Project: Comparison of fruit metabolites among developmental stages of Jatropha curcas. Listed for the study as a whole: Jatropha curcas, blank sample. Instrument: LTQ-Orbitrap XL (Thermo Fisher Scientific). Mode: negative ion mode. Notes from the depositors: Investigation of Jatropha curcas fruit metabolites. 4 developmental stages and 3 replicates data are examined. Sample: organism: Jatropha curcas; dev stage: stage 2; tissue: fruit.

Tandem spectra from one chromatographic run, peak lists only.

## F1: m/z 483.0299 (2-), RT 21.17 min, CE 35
strong (>30%): 447.1236 464.9984 473.9295 451.1169
medium (5-30%): 452.1300 439.1304 331.0668 271.0939
weak (<5%): 456.2203 407.1315 461.2861 393.1463 423.2865 474.5621 419.4180 636.1903 635.0942 619.1981

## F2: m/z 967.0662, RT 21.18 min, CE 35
strong (>30%): 934.8120
medium (5-30%): 948.7908 301.1266 933.8333 463.0650
weak (<5%): 633.0563 303.0139 446.1008 766.8085 300.3453 571.0650 614.8216

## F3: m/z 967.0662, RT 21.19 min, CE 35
strong (>30%): 934.7809 935.9586
medium (5-30%): 949.9464 948.7466 633.1615 301.0985 302.1916
weak (<5%): 904.7403 615.1517 302.9732 905.9730 922.3493 603.2239 613.9683 461.7241 571.3077 462.9857

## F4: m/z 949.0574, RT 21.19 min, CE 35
strong (>30%): 930.7403 912.9822
medium (5-30%): 912.3593 299.0353 902.9049 884.9185
weak (<5%): 601.0680

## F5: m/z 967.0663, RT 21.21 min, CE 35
strong (>30%): 934.8474
medium (5-30%): 933.9432 948.4554 904.9960 301.0864
weak (<5%): 614.6024 949.1426 935.5738 834.2918 303.2059 301.9185 462.8051 635.1748 930.7030 446.0499 332.0468

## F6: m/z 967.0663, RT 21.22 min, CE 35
strong (>30%): 934.8151 949.8242 948.8034
medium (5-30%): 935.9102 905.6946 301.1228 635.0677
weak (<5%): 888.0187 302.2986 632.8553 765.9028 906.8977 636.1460 302.9815 493.9333 923.8022 797.9582 599.0534 931.7214 463.1374 916.8160

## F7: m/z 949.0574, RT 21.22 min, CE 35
strong (>30%): 930.7341 912.8568
medium (5-30%): 930.1273 298.9944 912.2063 902.8654 884.8461
weak (<5%): 894.8665 600.8376 271.0267 886.9847

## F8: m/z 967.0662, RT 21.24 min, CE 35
strong (>30%): 935.0430 948.8265
medium (5-30%): 934.4238 301.1451 904.9761 299.0136 302.0166 632.5630 922.8374 750.9258 736.6268
weak (<5%): 644.9296 815.0139 674.6424 707.9619 608.5135 425.9371 462.9043 368.6684 839.3897 876.8380 916.7653 447.0281 706.8820 783.1708

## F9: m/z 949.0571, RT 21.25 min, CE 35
strong (>30%): 930.7627 912.8339
medium (5-30%): 902.9395 299.0716
weak (<5%): 884.9140 868.9885 894.9540 317.0488

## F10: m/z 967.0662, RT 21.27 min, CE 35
strong (>30%): 934.8898 948.8121
medium (5-30%): 904.9310 301.2768 887.0837 934.1158 614.9348 612.9805 634.9044
weak (<5%): 734.8843 643.2736 559.1770 932.7773 674.9614 495.0449 463.0118 922.9732 461.1757 461.9781 709.1087 935.5869 445.3394 814.9032 331.2842 930.5341 632.8993 796.7817

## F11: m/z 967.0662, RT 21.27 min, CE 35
strong (>30%): 949.8548 948.8165 935.0073
medium (5-30%): 935.8142 906.0162 612.9521 301.0394 905.1646 930.9127 877.7421 924.1263 445.2435 635.2437 633.0450 714.2065
weak (<5%): 888.3085 859.9424 895.8936 934.3881 814.8558 907.0947 301.9775 317.1578 735.2366 710.0103 781.8406 598.8791 922.1758 885.5446 642.8928 572.1291 747.8769 657.0081 674.6525 659.7556 783.0977

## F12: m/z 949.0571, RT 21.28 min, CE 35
strong (>30%): 930.7172 912.7265
medium (5-30%): 902.8851 298.9395 884.8149
weak (<5%): 912.1238 600.9387 894.6872

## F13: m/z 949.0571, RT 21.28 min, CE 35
strong (>30%): 931.8945 913.8228 931.2050
medium (5-30%): 913.1008 299.0325 903.7601
weak (<5%): 300.0547 895.7778 885.8159 602.1123

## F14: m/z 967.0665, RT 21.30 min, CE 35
strong (>30%): 934.7640 948.7293
medium (5-30%): 300.8531 886.7471 904.9870 949.4949 616.0185 876.8469 932.6176 923.3944 911.9991 891.3337
weak (<5%): 303.2231 364.9238 895.1250 693.6722 284.1454 737.1761 833.5950 906.8989 931.2129 418.9907 617.0899 735.1827 670.9306 467.3203 912.9233 571.1025

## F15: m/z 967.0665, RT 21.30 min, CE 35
strong (>30%): 949.8591 948.7337 934.8605 905.8342
medium (5-30%): 922.9976 936.0936 887.7811 931.0125 816.6396 904.6708 635.3927 678.0325 879.0250 875.6583 660.9163 762.2214
weak (<5%): 800.9052 779.3466 923.6433 302.9093 736.6950 729.0303 754.8471 937.3683 435.0513 642.7813 301.9758 914.0373 720.1779 273.2711 838.2316 674.9014 636.2336 300.9793 601.2010 445.1251

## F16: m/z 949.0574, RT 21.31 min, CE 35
strong (>30%): 930.7255 912.7267
medium (5-30%): 902.8181 299.1331
weak (<5%): 884.9257 601.0641 894.8575

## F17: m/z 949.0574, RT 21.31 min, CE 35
strong (>30%): 931.7272 913.8524
medium (5-30%): 913.2035 930.9289 903.9805 299.0142
weak (<5%): 885.9843 300.0385 602.0446 903.1288 895.9377

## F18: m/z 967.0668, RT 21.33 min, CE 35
strong (>30%): 948.7273 934.9612
medium (5-30%): 930.8077 657.0999 933.9921 935.7651 878.9903 479.3702 570.5366 862.7689 886.6390 736.7997 635.2139 937.5472 463.9205 378.1396 516.9972 866.2219 613.1602 300.9406 952.2363 291.1999 303.2382 674.6536 542.9090 923.1937 445.2540 906.9261 643.7378 587.1997

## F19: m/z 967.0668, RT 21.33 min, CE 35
strong (>30%): 949.7222 948.7033 905.8597
medium (5-30%): 934.7817 904.9173 931.6819 887.9840 936.3429 636.0925 301.3449 923.8840 919.5151 922.8742
weak (<5%): 272.0603 613.5068 719.0988 904.0162 877.9634 445.0820 291.0983 498.9859 942.5989 735.8237 436.1488 836.1679 329.0799 607.2808 642.8210 886.9963 828.4231 435.3398 797.2897 303.1614 738.9778 313.0021 276.0199

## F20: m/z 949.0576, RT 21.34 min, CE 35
strong (>30%): 930.8452 912.6948
medium (5-30%): 930.2286 299.0263 902.6951
weak (<5%): 884.9489 601.0303

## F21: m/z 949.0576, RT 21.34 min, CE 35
strong (>30%): 931.8108 913.9067
medium (5-30%): 931.0599 912.8449 903.8977 299.0621
weak (<5%): 300.1269 886.0855 602.0486

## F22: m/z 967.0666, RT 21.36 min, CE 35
strong (>30%): 948.5443 935.0428 934.4096
medium (5-30%): 939.0622 464.0974 682.7975 444.3853 853.5297 617.0540 642.6435 942.6942 931.0761 859.1067 936.0226 618.3754 904.1962 923.0357 873.9693 573.1215 569.1652 814.7680 486.9625 904.9434 944.7778

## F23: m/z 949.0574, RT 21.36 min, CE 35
strong (>30%): 930.7217 912.7220
medium (5-30%): 298.9418 902.8394
weak (<5%): 884.8787 894.7226

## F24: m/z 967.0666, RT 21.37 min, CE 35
strong (>30%): 949.8398 934.9774
medium (5-30%): 905.8001 949.0669 887.4770 904.9062 957.8352 936.0052 948.1210 943.3020 643.9948 906.4348 657.0554 676.3657
weak (<5%): 633.0413 923.3925 888.1589 674.5911 924.4178 635.9948 417.3329 462.4174 615.9262 643.0540 445.0768 346.8737 900.2177 300.7947 291.9010 634.1073 897.0988

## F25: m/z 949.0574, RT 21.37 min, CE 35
strong (>30%): 931.8055 913.8133 930.9981
medium (5-30%): 912.7402 904.0146 299.0251
weak (<5%): 885.9300 869.8659 903.1925 300.0966 602.0417 887.9490 895.9300

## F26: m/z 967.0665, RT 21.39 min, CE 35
strong (>30%): 948.8456 934.6111
medium (5-30%): 922.9432 904.7895 935.2521 633.2258 886.4756 642.9979 300.9974 467.3052 674.4051 495.1797 935.9711 709.2536 465.0100 667.1226 952.3544 726.8026 420.8746 798.7758 424.8345 603.6204 747.2067 861.1135 313.0301 458.7428

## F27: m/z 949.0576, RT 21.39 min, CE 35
strong (>30%): 930.8665 912.7735
medium (5-30%): 298.9631 902.9311 930.2050
weak (<5%): 884.8036 868.9117 601.0903 894.7642 271.0601

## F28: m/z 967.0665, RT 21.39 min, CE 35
strong (>30%): 949.7786 948.8254 934.9975
medium (5-30%): 905.9702 904.3932 930.8195 931.9435 643.1362 936.1765 298.9653 760.4044 428.3080 462.9322 475.5245
weak (<5%): 923.8055 905.1479 951.3972 515.0886 635.1115 292.1210 633.8789 693.1040 738.1244 877.8892 922.9487 804.6708 766.9383 300.2783 780.9398 798.8216 886.9295 800.3693 887.9824 603.2233 644.0018

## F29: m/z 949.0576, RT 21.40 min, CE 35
strong (>30%): 931.7944 913.8320
medium (5-30%): 930.7563 913.0241 299.0109 903.9354
weak (<5%): 885.9836 300.0981 895.8984

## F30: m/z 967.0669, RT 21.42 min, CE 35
strong (>30%): 948.7679 934.9326
medium (5-30%): 642.8503 905.0668 618.9650 573.0710 911.6673 301.2131 657.1761 939.1025
weak (<5%): 633.2990 301.9876 678.2678 797.0244

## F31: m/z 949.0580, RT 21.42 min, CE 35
strong (>30%): 930.7299 912.7792
medium (5-30%): 299.1263 902.8580
weak (<5%): 884.7852 601.0692

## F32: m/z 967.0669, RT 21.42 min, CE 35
strong (>30%): 949.7526 948.7752 905.8810 934.7957
medium (5-30%): 853.6630 302.0594 600.9781 931.4360 727.9855 905.1807 940.1622 923.1407 805.0984 301.1607 771.6332 939.0850 657.2458 429.8907 891.9665
weak (<5%): 365.0015 950.3781 917.0298 595.8849 525.3337 321.1037 635.0375 636.2289 466.2803 530.3098 346.9773

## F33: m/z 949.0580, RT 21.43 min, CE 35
strong (>30%): 931.7521 913.9000
medium (5-30%): 931.0071 912.9714 299.0025 903.9521
weak (<5%): 885.9986 300.1169 895.9050

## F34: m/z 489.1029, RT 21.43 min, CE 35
strong (>30%): 325.0892 343.0342 169.0162 337.0503
medium (5-30%): 319.1845 163.0389 173.1027
weak (<5%): 193.0291 155.1369 471.0263 307.0595

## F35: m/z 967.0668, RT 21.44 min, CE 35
strong (>30%): 948.7784
medium (5-30%): 934.3885 904.8533 643.1670 887.2738 935.0685 291.2416 719.2045 302.2070 519.2050 844.6276
weak (<5%): 602.3049 718.5576 651.4529 346.9126 930.7533 687.6349 716.8809 946.5469 846.8511 852.3554 815.2418 923.0651 938.6699 828.2006

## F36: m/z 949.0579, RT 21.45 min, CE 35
strong (>30%): 930.8699 912.7155
medium (5-30%): 299.0298 902.8615 930.2036
weak (<5%): 884.9228 317.0005 601.0887 301.1034

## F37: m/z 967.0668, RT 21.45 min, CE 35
strong (>30%): 949.7271 905.9687
medium (5-30%): 904.7701 948.4810 935.0597 656.6027 931.1248 657.4725 632.7978 642.9247 301.1002 583.0850 635.0356 543.1677
weak (<5%): 571.7137 798.4859 950.5648 614.1302 935.6771 463.1722 887.8782 616.9970 273.9210 783.0656 523.6476

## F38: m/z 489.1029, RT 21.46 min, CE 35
strong (>30%): 325.0380 343.0265 169.0298
medium (5-30%): 337.1003 319.0808 163.0939 173.0621
weak (<5%): 193.1171 307.0737 155.0807 470.9269 289.1563

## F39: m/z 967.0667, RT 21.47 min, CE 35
strong (>30%): 948.9643 934.6679 642.7486
medium (5-30%): 656.9307 904.8162 689.0458 917.1921 317.2014 298.9946 896.1168 447.1620
weak (<5%): 301.1118 622.4787

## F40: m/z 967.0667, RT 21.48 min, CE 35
strong (>30%): 949.7464 643.0027 949.0024
medium (5-30%): 948.3414 905.7358 887.9123 644.1820 934.9191 613.9512 657.0044 887.0839 936.0721 635.9632 946.7109 600.8115
weak (<5%): 924.6000 595.2907 682.2151 602.6641 353.4242 891.4640 343.1287 930.8889 616.8998 819.7748 876.9846 633.3175
